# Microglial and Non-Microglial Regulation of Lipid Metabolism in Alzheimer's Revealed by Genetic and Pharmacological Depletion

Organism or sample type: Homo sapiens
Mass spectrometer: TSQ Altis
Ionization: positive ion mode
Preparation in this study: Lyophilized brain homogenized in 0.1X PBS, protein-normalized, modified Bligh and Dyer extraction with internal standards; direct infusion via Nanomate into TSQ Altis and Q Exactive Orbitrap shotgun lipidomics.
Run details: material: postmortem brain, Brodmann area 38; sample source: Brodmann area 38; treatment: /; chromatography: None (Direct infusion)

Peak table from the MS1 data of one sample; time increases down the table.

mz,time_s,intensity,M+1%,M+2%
616.3,384,4.4e5,-,-
631.7,385,7.6e5,-,-
747.7,385,6.5e5,77,-
728.2,385,5.7e5,-,-
957.6,385,5.0e5,-,-
648.1,385,4.4e5,-,-
877.4,385,4.3e5,-,-
868.3,385,4.1e5,-,-
699.3,386,8.1e5,-,-
604.8,386,6.5e5,-,-
778.4,386,5.7e5,-,-
715.4,386,5.5e5,-,-
677.5,386,4.8e5,-,-
623.1,386,4.8e5,-,-
620.9,386,9.3e5,-,-
669.8,386,8.9e5,-,-
606.2,386,7.5e5,-,-
641.9,386,6.5e5,-,-
760.1,386,6.2e5,-,-
615.8,386,5.4e5,-,-
711.7,386,4.5e5,-,-
856.8,386,4.3e5,-,-
610.0,386,4.2e5,-,-
724.9,387,6.3e5,-,-
686.6,387,5.9e5,-,-
991.4,387,4.5e5,-,-
625.4,388,9.5e5,-,-
600.9,388,7.2e5,-,-
726.2,388,4.3e5,-,-
619.2,389,8.0e5,64,-
619.9,389,7.4e5,-,-
657.5,389,5.4e5,-,-
609.5,390,7.1e5,58,-
897.9,390,5.9e5,-,-
615.3,390,5.2e5,-,-
869.7,390,4.5e5,-,-
659.0,390,4.5e5,-,-
627.7,390,4.4e5,-,-
642.8,391,1.4e6,-,-
664.4,391,6.0e5,-,-
702.8,392,1.0e6,-,-
714.0,392,9.4e5,-,-
703.7,392,9.2e5,-,-
633.9,392,6.8e5,-,-
685.8,392,6.2e5,-,-
626.5,392,5.8e5,-,-
962.0,392,4.8e5,-,-
772.2,392,4.8e5,-,-
621.9,392,4.1e5,-,-
649.1,393,6.4e5,-,-
636.2,393,6.3e5,-,-
608.1,393,5.5e5,-,-
634.7,394,1.0e6,-,-
684.4,394,7.9e5,-,-
635.3,394,6.9e5,-,-
643.2,394,6.5e5,-,-
777.1,394,6.4e5,-,-
729.9,394,5.0e5,-,-
611.3,394,5.0e5,-,-
777.9,394,5.8e5,-,-
688.6,394,5.3e5,-,-
758.2,395,9.7e5,-,-
621.2,395,8.1e5,-,-
675.5,395,7.5e5,-,-
700.2,395,5.7e5,-,-
714.4,395,4.9e5,-,-
807.0,395,4.7e5,-,-
848.3,396,5.7e5,-,-
708.0,396,4.8e5,-,-
921.6,396,4.4e5,-,-
836.2,396,4.2e5,-,-
692.3,397,1.1e6,-,-
693.5,397,9.6e5,-,-
755.0,397,6.3e5,-,-
804.9,397,5.0e5,-,-
611.7,397,4.4e5,-,-
644.7,398,7.1e5,-,-
654.5,398,4.4e5,-,-
721.6,398,4.1e5,-,-
724.1,398,6.0e5,-,-
748.3,398,5.5e5,-,-
655.8,398,5.1e5,-,-
617.6,398,4.4e5,-,-
871.2,398,4.3e5,-,-
679.6,399,7.7e5,-,-
620.0,399,6.3e5,-,-
949.5,399,6.2e5,-,-
704.8,399,6.1e5,-,-
654.0,399,4.7e5,-,-
614.7,399,4.5e5,-,-
710.7,400,8.8e5,-,-
674.3,400,7.1e5,-,-
648.9,400,5.9e5,-,-
778.4,400,5.7e5,-,-
846.3,400,5.4e5,-,-
715.6,401,5.7e5,-,-
722.1,401,4.8e5,-,-
982.6,401,4.3e5,-,-
606.8,401,4.2e5,-,-
981.9,401,4.1e5,-,-
